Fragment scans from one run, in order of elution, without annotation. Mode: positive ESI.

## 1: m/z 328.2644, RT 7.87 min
81.073:9 145.937:8 149.024:8 159.068:39 160.077:7 172.076:29 173.083:8 175.067:8 184.077:17 185.081:13 186.094:12 229.105:8 326.243:10 328.265:100

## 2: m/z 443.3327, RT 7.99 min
140.065:17 148.009:11 201.116:12 323.097:16 340.318:17 353.221:12 360.254:15 399.233:11 399.336:9 435.286:10 441.011:10 441.220:9 441.304:13 443.331:100

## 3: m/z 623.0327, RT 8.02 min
115.091:28 269.135:24 270.974:23 321.007:23 378.329:23 393.971:57 457.997:21 477.984:39 540.005:63 558.017:89 559.009:38 606.566:23 620.440:24 623.031:100

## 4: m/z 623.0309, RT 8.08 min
120.084:22 149.960:22 221.210:22 245.955:21 246.251:20 393.969:31 395.944:21 455.988:35 475.991:25 496.020:20 540.009:67 558.014:41 620.382:21 623.034:100

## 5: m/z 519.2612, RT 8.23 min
182.082:10 206.143:11 251.046:11 255.015:11 258.065:10 308.114:11 311.308:11 325.055:10 363.183:12 364.176:13 431.392:12 452.025:14 517.384:12 519.265:100

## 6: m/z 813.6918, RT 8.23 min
86.098:13 151.145:6 184.075:100 185.080:11 264.255:6 328.818:5 351.278:7 427.277:7 450.302:5 487.274:6 519.263:14 537.392:6 561.028:6 811.550:6

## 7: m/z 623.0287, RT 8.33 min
186.974:23 282.273:38 329.947:27 331.961:24 393.970:48 414.962:24 438.431:24 475.983:25 477.987:28 478.029:22 540.008:73 563.521:23 621.450:25 623.033:100

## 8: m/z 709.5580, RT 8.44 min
90.918:5 155.066:4 184.071:6 349.313:5 351.126:4 352.251:5 353.266:100 354.267:34 378.309:9 379.283:91 380.283:30 381.293:9 403.239:4 553.374:5

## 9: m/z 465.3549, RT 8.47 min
140.065:17 141.072:12 149.056:13 175.153:14 177.113:13 186.961:17 188.148:16 283.183:13 296.235:11 323.952:11 328.317:17 353.233:18 368.349:32 465.354:100

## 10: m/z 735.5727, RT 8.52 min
80.952:9 125.003:10 168.035:9 184.075:81 185.079:14 325.220:12 327.194:9 344.213:9 379.280:100 380.287:33 383.169:12 591.538:20 592.538:10 606.556:9

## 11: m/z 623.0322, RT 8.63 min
133.087:30 254.057:29 264.264:32 282.277:50 332.947:30 379.301:29 393.967:39 471.380:29 475.995:29 477.989:65 540.004:91 548.428:34 616.988:31 623.027:100

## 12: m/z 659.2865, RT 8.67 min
95.088:12 115.962:12 247.066:12 264.268:19 271.199:13 307.229:12 371.232:13 400.382:11 495.271:12 577.007:12 582.241:13 583.253:17 639.306:11 659.284:100

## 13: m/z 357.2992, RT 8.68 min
121.101:85 144.077:66 157.102:70 159.069:96 161.078:100 162.054:81 173.085:67 187.095:87 229.107:66 247.241:82 270.185:52 334.763:78 355.309:64

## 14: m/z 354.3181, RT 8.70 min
93.061:55 109.099:42 113.075:55 115.032:49 125.002:55 125.092:52 135.120:54 159.067:86 172.081:76 173.084:59 184.072:100 214.115:47 247.241:44 264.272:45

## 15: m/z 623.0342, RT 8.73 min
130.089:44 221.182:39 264.267:91 371.964:39 393.986:40 415.974:68 416.028:53 475.993:46 477.988:71 540.005:100 558.011:59 621.302:39 621.413:48 623.033:83

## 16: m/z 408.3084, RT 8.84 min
81.077:26 84.991:33 86.100:38 122.060:31 170.995:26 178.121:29 182.087:38 184.074:100 250.172:25 261.162:28 264.271:40 266.175:26 311.266:26 349.198:30

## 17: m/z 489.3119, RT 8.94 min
105.073:22 110.091:15 160.005:19 178.962:18 199.047:19 200.066:14 203.106:14 204.104:23 224.256:17 285.190:19 299.986:14 429.276:17 487.371:28 489.314:100

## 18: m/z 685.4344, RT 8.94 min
90.064:10 121.079:11 157.122:18 184.073:29 215.117:10 296.293:10 301.209:22 383.173:10 433.351:11 482.254:10 553.355:11 600.997:11 683.428:10 685.436:100

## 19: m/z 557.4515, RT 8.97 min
85.105:11 107.090:9 145.081:7 147.092:8 163.116:8 251.141:9 285.832:7 301.211:100 302.216:18 353.001:7 355.148:7 358.151:8 377.239:9 534.134:8

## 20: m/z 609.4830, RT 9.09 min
95.091:14 135.117:14 142.948:11 189.965:14 213.000:12 263.154:16 281.262:13 327.227:100 327.264:24 328.229:20 377.192:12 476.839:12 555.462:13 606.567:13

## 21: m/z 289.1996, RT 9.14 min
120.075:17 145.056:20 146.060:23 147.066:57 175.062:100 176.069:66 177.079:30 187.057:40 188.074:33 189.077:44 202.098:21 240.199:18 287.183:23 289.200:46

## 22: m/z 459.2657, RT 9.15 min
192.036:16 192.980:14 202.166:18 208.056:16 291.079:100 293.079:15 301.213:13 347.139:76 348.147:14 348.155:13 403.204:38 442.356:16 456.358:14 457.221:14

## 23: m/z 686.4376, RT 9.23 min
87.046:44 157.117:61 184.074:46 205.102:48 265.274:47 272.153:47 272.258:61 371.271:46 381.292:92 382.302:46 390.256:45 400.243:53 538.508:46 686.440:100

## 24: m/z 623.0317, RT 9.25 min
135.114:40 184.077:40 252.267:36 264.270:90 265.272:45 334.818:37 356.945:35 360.269:36 393.968:57 477.993:70 540.010:77 558.012:55 621.419:44 623.033:100

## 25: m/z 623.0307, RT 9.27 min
115.086:55 195.073:34 252.269:46 261.179:40 264.269:81 282.276:37 283.280:38 381.288:32 475.998:30 477.996:68 540.008:100 574.360:42 620.375:41 623.030:41

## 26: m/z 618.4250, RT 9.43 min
87.047:80 108.086:85 117.089:100 133.090:73 260.166:73 264.271:87 359.209:76 444.382:62 480.401:69 493.304:87 577.895:72 615.495:65 615.581:98 616.499:77

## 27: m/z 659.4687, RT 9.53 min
87.043:14 136.064:14 177.110:13 264.274:13 273.177:13 285.801:17 286.187:16 307.099:13 311.297:15 314.282:15 495.261:16 502.483:26 551.331:27 659.470:100

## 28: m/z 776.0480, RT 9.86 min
117.091:100 175.133:77 184.074:29 186.125:47 215.145:36 233.182:33 234.173:23 244.163:42 255.159:20 291.218:23 313.196:21 407.294:25 429.280:22 773.613:23

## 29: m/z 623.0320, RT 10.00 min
222.195:20 252.268:47 264.272:100 311.296:21 351.964:19 413.974:19 415.970:17 475.995:18 477.998:30 540.007:57 557.525:17 558.017:31 620.370:21 623.030:57

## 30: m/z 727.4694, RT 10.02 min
87.046:37 145.084:20 159.145:13 184.077:16 200.122:43 203.129:33 229.138:13 230.143:13 258.161:20 475.278:14 591.529:16 685.438:25 725.499:14 727.467:100

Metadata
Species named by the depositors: Homo sapiens
Mass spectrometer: maXis
Preparation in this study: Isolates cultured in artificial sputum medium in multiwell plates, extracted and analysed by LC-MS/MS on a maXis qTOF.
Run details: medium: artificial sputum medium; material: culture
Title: CF Strains ASM Media
Tags: Cystic Fibrosis, isolates, pathogen
